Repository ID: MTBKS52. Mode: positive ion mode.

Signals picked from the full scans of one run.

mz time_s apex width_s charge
687.096 872 1.5e1 6 -
478.430 873 2.0e1 5 -
674.658 873 1.7e1 3 -
567.561 873 1.4e1 5 -
272.091 873 1.2e1 4 -
449.250 873 3.6e1 3 -
223.983 873 3.3e1 4 -
492.453 873 2.3e1 6 -
183.963 873 1.7e1 5 -
101.506 873 1.2e1 4 -
243.885 874 4.5e1 8 -
494.459 874 2.4e1 7 -
574.525 874 1.6e1 10 -
758.514 874 1.4e1 5 -
492.459 874 2.9e1 7 -
470.479 874 1.3e1 4 -
619.588 874 1.3e1 3 -
314.268 874 1.2e1 4 -
245.878 875 2.7e1 4 -
624.644 875 1.3e1 5 -
552.547 875 2.7e1 7 -
113.014 875 2.6e1 4 -
564.542 875 2.5e1 7 -
110.015 875 1.7e1 11 -
442.437 875 1.2e1 7 -
243.879 876 4.9e1 4 -
566.555 876 4.1e1 4 -
634.628 876 2.0e1 4 -
422.361 876 1.3e1 4 -
158.973 876 1.1e1 4 -
538.173 876 1.2e1 3 -
525.518 876 1.2e1 6 -
568.560 877 2.4e1 10 -
638.619 877 1.5e1 4 -
470.451 877 1.2e1 3 -
468.453 877 3.2e1 6 -
480.447 877 2.9e1 6 -
536.500 877 2.6e1 6 -
540.542 877 1.9e1 4 -
764.466 877 1.7e1 2 -
572.496 877 1.3e1 5 -
448.255 878 5.5e1 6 -
467.273 878 3.0e1 7 -
552.534 878 2.9e1 4 -
490.435 878 2.7e1 5 -
578.564 878 2.4e1 8 -
498.493 878 2.2e1 3 -
241.881 878 2.0e1 4 -
549.520 878 1.3e1 7 -
256.261 878 6.3e1 4 -
518.471 878 2.5e1 8 -
142.989 878 2.1e1 5 -
530.459 878 2.0e1 5 -
529.238 878 1.3e1 7 -
482.461 879 2.8e1 5 -
594.584 879 2.6e1 4 -
532.472 879 2.3e1 5 -
504.456 879 2.1e1 5 -
541.195 879 5.6e1 9 -
560.511 879 1.9e1 8 -
535.504 879 1.3e1 4 -
507.260 880 5.8e1 10 -
494.466 880 3.8e1 3 -
468.441 880 2.5e1 6 -
399.303 880 1.6e1 6 -
286.902 880 1.3e1 3 -
506.464 881 3.5e1 14 -
566.549 881 3.2e1 4 -
564.550 881 3.2e1 3 -
601.418 881 2.5e1 3 -
158.964 881 1.3e1 4 -
604.570 881 2.9e1 7 -
632.602 881 2.4e1 3 -
157.079 881 2.2e1 8 -
617.411 882 4.4e1 5 -
606.589 882 3.4e1 10 -
659.276 882 3.0e1 4 -
538.528 882 2.7e1 4 -
454.429 882 2.4e1 14 -
726.457 882 2.0e1 9 -
302.974 882 1.5e1 5 -
113.014 882 3.0e1 7 -
639.390 882 2.8e1 9 -
465.412 882 1.1e1 5 -
599.405 883 3.7e1 6 -
520.475 883 3.7e1 5 -
732.440 883 3.5e1 6 -
600.404 883 2.8e1 5 -
634.617 883 2.3e1 6 -
591.565 883 1.7e1 5 -
539.189 883 4.4e1 3 -
617.423 883 3.6e1 5 -
101.070 883 3.5e1 29 -
536.512 883 3.1e1 5 -
467.264 883 2.9e1 4 -
596.613 883 2.1e1 5 -
137.964 883 1.5e1 6 -
654.591 883 1.5e1 6 -
532.478 884 2.7e1 5 -
165.989 884 1.8e1 10 -
558.494 884 1.3e1 5 -
580.206 884 1.3e1 4 -
497.498 884 1.2e1 4 -
223.985 884 4.6e1 7 -
492.442 884 2.8e1 9 -
142.991 884 2.3e1 9 -
540.548 884 2.1e1 3 1
607.585 884 2.0e1 4 -
649.635 884 1.4e1 6 -
480.453 885 3.6e1 3 -
145.956 885 2.9e1 7 -
582.575 885 2.5e1 13 -
575.538 885 1.6e1 3 -
524.513 885 3.0e1 3 -
564.551 885 3.0e1 5 -
570.480 885 1.6e1 6 -
606.598 886 3.3e1 3 -
619.595 886 1.8e1 9 -
270.086 886 1.2e1 4 -
182.964 886 5.1e1 3 -
141.979 886 4.6e1 6 -
532.484 886 4.2e1 5 -
178.991 886 1.5e1 6 -
113.962 886 1.3e1 6 -
520.475 887 3.9e1 4 -
510.497 887 3.4e1 5 -
496.477 887 3.2e1 3 -
245.878 887 3.0e1 5 -
638.628 887 1.6e1 5 -
664.655 887 1.6e1 4 -
632.605 887 2.2e1 5 -
449.253 887 1.9e1 6 -
673.423 887 1.7e1 6 -
143.063 887 1.6e1 3 -
674.411 887 1.2e1 4 -
566.559 888 3.8e1 6 -
610.636 888 2.3e1 7 -
470.467 888 2.3e1 5 -
582.596 888 2.1e1 4 -
498.489 888 2.0e1 3 -
642.576 888 1.8e1 5 -
663.641 888 1.2e1 9 -
182.961 888 7.2e1 3 -
465.260 888 4.5e1 5 -
550.519 888 3.0e1 4 -
588.532 888 2.8e1 8 1
535.500 888 1.8e1 3 -
666.633 888 1.5e1 5 -
495.475 888 1.5e1 5 -
552.533 889 3.5e1 8 -
554.541 889 3.0e1 4 -
624.634 889 2.5e1 4 -
567.555 889 2.0e1 4 -
539.537 889 1.9e1 3 -
570.594 889 1.3e1 12 -
873.512 889 7.2e1 4 -
522.489 889 3.6e1 5 -
553.538 889 2.3e1 9 -
498.504 889 2.1e1 4 -
186.978 890 3.9e1 8 -
578.566 890 3.8e1 8 -
604.565 890 2.9e1 7 -
673.433 890 2.3e1 3 -
138.973 890 1.9e1 6 -
115.959 890 1.8e1 4 -
165.985 890 1.7e1 4 -
636.617 890 2.7e1 4 -
551.533 890 1.9e1 5 -
662.661 890 1.9e1 4 -
540.543 891 3.2e1 3 -
158.961 891 1.9e1 4 -
621.610 891 1.8e1 5 -
224.986 891 1.7e1 9 -
507.465 891 1.7e1 3 -
519.471 891 1.1e1 6 -
101.067 891 2.8e1 5 -
539.182 891 2.1e1 3 -
186.974 892 3.3e1 4 -
480.447 892 3.1e1 7 -
485.291 892 1.4e1 6 -
494.462 892 6.2e1 10 1
478.434 892 2.5e1 5 -
144.980 892 2.3e1 3 -
579.563 892 2.2e1 5 -
542.555 892 1.4e1 2 -
634.616 893 3.5e1 13 -
182.959 893 6.7e1 4 -
140.994 893 6.6e1 5 -
223.983 893 3.8e1 7 -
620.609 893 3.4e1 12 -
529.258 893 2.1e1 4 -
652.648 893 1.7e1 3 -
636.635 894 2.7e1 8 -
283.273 894 1.9e1 4 -
314.276 894 1.6e1 5 -
492.449 894 3.6e1 12 -
154.969 894 1.9e1 4 -
117.960 894 1.8e1 5 -
635.635 894 1.7e1 6 -
666.644 894 1.2e1 4 -
532.476 895 3.8e1 11 -
538.529 895 3.8e1 5 -
644.603 895 2.8e1 8 -
101.006 895 2.0e1 7 -
639.410 895 1.5e1 4 -
490.429 895 1.5e1 7 -
592.572 896 4.9e1 12 -
145.954 896 3.9e1 10 -
498.491 896 3.4e1 6 -
470.463 896 2.5e1 9 -
619.586 896 1.9e1 3 -
672.640 896 1.8e1 4 -
467.437 896 1.4e1 5 -
243.882 896 7.2e1 21 -
576.532 896 3.7e1 5 -
125.968 896 1.4e1 5 -
554.443 896 1.2e1 4 -
520.486 897 4.9e1 14 -
565.561 897 2.2e1 4 -
143.065 897 1.5e1 4 -
688.679 897 1.4e1 4 -
100.956 897 1.4e1 5 -
700.661 897 1.3e1 2 -
550.532 898 5.6e1 3 -
618.591 898 3.8e1 5 -
615.398 898 2.9e1 9 -
146.983 898 1.8e1 3 -
645.598 898 1.7e1 5 -
114.013 898 1.2e1 9 -
512.515 899 3.6e1 4 1
596.600 899 3.4e1 3 -
521.485 899 2.1e1 17 -
569.569 899 1.7e1 4 -
464.418 899 1.2e1 2 -
616.411 899 3.7e1 4 -
546.490 899 3.4e1 6 -
245.882 899 3.4e1 5 -
480.446 899 3.1e1 5 -
486.511 899 1.7e1 4 -
555.558 899 1.6e1 3 -
704.682 899 1.4e1 6 -
629.583 899 1.4e1 5 -
564.544 900 5.1e1 5 -
165.987 900 3.5e1 7 -
498.503 900 3.4e1 4 -
630.596 900 2.9e1 7 -
497.494 900 1.6e1 6 -
453.764 900 1.6e1 4 -
244.891 900 1.5e1 5 -
534.495 900 5.5e1 16 -
157.080 900 3.9e1 6 -
632.594 900 3.5e1 7 -
599.409 900 2.7e1 9 -
605.577 900 2.7e1 6 -
519.460 900 1.8e1 10 -
113.964 900 1.6e1 12 -
486.496 900 1.5e1 7 -
649.621 900 1.4e1 3 -
550.519 901 5.6e1 4 -
142.989 901 4.5e1 9 -
644.608 901 2.7e1 6 -
567.560 901 2.6e1 4 -
586.524 901 2.6e1 8 -
530.464 901 2.5e1 10 -
456.453 901 1.8e1 7 -
577.528 901 1.7e1 5 -
686.656 901 1.5e1 4 -
698.669 901 1.3e1 3 -
154.965 901 1.2e1 4 -
552.541 901 5.7e1 7 -
674.651 901 2.5e1 5 -
829.491 901 2.3e1 7 -
570.483 901 1.6e1 3 -
427.247 901 1.5e1 3 -
602.550 902 3.4e1 13 -
559.493 902 2.5e1 4 -
614.564 902 2.2e1 8 -
656.605 902 1.9e1 6 -
615.576 902 1.5e1 4 -
633.419 902 1.3e1 4 -
576.548 902 4.6e1 13 -
658.603 902 2.8e1 5 -
572.508 902 2.7e1 13 -
594.581 903 4.7e1 14 -
544.477 903 2.8e1 10 -
286.903 903 1.9e1 11 -
506.464 903 5.2e1 29 -
590.550 903 4.2e1 3 -
480.452 903 4.1e1 4 -
523.488 903 3.0e1 3 -
468.458 903 2.6e1 7 -
567.570 903 2.5e1 3 -
464.423 903 1.8e1 7 -
702.659 903 1.6e1 3 -
535.506 904 3.6e1 4 -
532.482 904 3.5e1 8 -
650.650 904 3.5e1 3 -
157.084 904 3.5e1 3 -
284.909 904 2.8e1 12 -
114.016 904 1.9e1 4 -
178.988 904 1.5e1 5 -
306.892 904 1.1e1 3 -
537.510 904 3.4e1 8 -
688.663 904 2.1e1 4 -
499.486 904 1.5e1 3 -
465.246 904 1.5e1 4 -
103.957 904 1.5e1 7 -
646.619 905 3.6e1 15 -
165.990 905 3.3e1 11 -
241.886 905 2.2e1 4 -
495.464 905 2.0e1 7 -
101.966 905 2.0e1 4 -
243.883 905 7.1e1 24 1
568.573 905 3.5e1 4 -
468.452 905 3.1e1 13 -
581.587 905 2.7e1 8 -
575.524 905 2.4e1 4 -
698.655 905 1.8e1 6 -
167.986 905 1.4e1 3 -
548.515 906 6.0e1 4 -
566.559 906 5.7e1 17 -
580.573 906 5.3e1 9 -
145.956 906 4.9e1 5 -
660.642 906 3.5e1 4 -
663.663 906 1.6e1 5 -
185.986 906 1.1e1 5 -
115.963 906 6.0e1 22 -
496.477 906 5.7e1 6 -
636.623 906 3.9e1 3 -
558.493 906 2.9e1 6 -
591.569 906 2.7e1 4 -
399.311 906 1.4e1 4 -
606.587 907 6.0e1 17 -
604.569 907 5.4e1 3 1
592.570 907 5.2e1 7 -
563.537 907 3.0e1 2 -
577.545 907 2.6e1 4 -
513.503 907 1.8e1 7 -
302.891 907 1.2e1 5 -
498.491 907 4.1e1 6 -
686.635 907 2.3e1 4 -
478.436 907 2.2e1 6 -
145.953 908 6.4e1 5 -
223.987 908 6.3e1 10 -
594.597 908 5.0e1 7 -
975.554 908 4.3e1 11 -
616.563 908 3.1e1 11 -
663.647 908 2.5e1 5 -
157.080 908 4.4e1 7 -
648.633 908 3.9e1 11 -
537.521 908 3.2e1 4 -
146.976 908 3.0e1 4 -
137.964 908 2.0e1 20 -
560.377 908 1.2e1 6 -
592.583 909 5.4e1 6 -
142.990 909 4.0e1 8 -
610.626 909 3.2e1 3 -
662.656 909 3.2e1 14 -
533.475 909 2.6e1 3 -
466.429 909 2.5e1 4 -
688.667 909 2.2e1 4 -
114.013 909 3.1e1 12 -
453.783 909 3.1e1 8 -
110.016 909 3.1e1 21 -
313.265 909 2.5e1 4 -
527.526 909 2.3e1 12 -
483.458 909 2.2e1 4 -
490.430 909 2.1e1 5 -
612.530 909 1.5e1 4 -
142.987 910 4.6e1 10 -
492.452 910 3.6e1 7 -
117.959 910 2.6e1 14 -
700.659 910 2.0e1 5 -
485.493 910 1.8e1 8 -
645.602 910 1.6e1 4 -
472.478 910 1.6e1 4 -
224.992 910 1.5e1 7 -
627.553 910 1.3e1 4 -
639.379 910 1.2e1 3 -
144.982 910 6.1e1 14 -
510.491 910 5.9e1 4 -
608.611 910 5.4e1 4 -
565.551 910 3.7e1 8 -
614.555 910 3.3e1 11 -
650.650 910 3.0e1 4 -
468.446 910 2.7e1 4 -
692.698 910 2.1e1 7 -
125.971 910 1.7e1 9 -
698.639 910 1.7e1 4 -
505.239 910 1.6e1 3 -
548.507 911 6.6e1 4 -
101.007 911 4.6e1 15 -
480.455 911 3.6e1 5 -
226.957 911 1.4e1 4 -
105.959 911 1.1e1 4 -
580.573 911 6.5e1 8 -
540.536 911 5.8e1 6 -
582.578 911 4.1e1 4 -
101.008 911 4.1e1 29 -
553.555 911 3.3e1 4 -
